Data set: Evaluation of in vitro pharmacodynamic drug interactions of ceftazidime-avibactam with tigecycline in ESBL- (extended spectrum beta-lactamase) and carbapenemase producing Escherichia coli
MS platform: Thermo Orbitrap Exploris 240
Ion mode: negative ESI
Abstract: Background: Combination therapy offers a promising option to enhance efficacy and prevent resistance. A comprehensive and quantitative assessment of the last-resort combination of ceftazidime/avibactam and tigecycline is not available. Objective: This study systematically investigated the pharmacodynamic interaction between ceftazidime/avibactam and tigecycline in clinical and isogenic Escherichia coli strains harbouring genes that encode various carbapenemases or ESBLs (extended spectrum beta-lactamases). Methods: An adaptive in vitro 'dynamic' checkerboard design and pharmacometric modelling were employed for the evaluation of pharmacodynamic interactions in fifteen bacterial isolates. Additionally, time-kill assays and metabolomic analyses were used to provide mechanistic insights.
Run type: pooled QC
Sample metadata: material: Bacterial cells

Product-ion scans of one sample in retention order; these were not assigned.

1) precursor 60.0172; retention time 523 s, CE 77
59.014 1
60.017 100

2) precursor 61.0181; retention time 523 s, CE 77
45.998 1
61.018 100

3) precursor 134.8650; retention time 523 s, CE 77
92.026 3
95.027 2
99.926 13
134.866 100

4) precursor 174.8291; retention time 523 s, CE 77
56.489 17
65.543 18
76.845 21
95.617 17
104.650 19
128.170 17
131.463 18
174.828 100

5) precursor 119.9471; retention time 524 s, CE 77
42.030 6
44.967 6
46.044 5
61.988 100

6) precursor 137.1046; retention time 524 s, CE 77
57.984 5
93.035 6
95.027 7
99.926 10
137.104 100

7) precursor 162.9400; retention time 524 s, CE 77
61.988 100
71.638 14
75.691 14
159.446 17

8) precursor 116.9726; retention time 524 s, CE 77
73.030 100
84.072 16
99.926 65

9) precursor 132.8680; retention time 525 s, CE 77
120.997 2
122.916 3
132.868 100

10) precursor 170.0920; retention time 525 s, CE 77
40.995 28
72.009 67
79.065 29
84.883 26
102.138 26
109.076 34
153.066 100
170.092 63

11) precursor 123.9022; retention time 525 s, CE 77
54.246 7
84.943 6
94.997 6
116.677 6
123.902 100

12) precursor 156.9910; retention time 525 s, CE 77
59.014 100
85.031 1
112.923 2
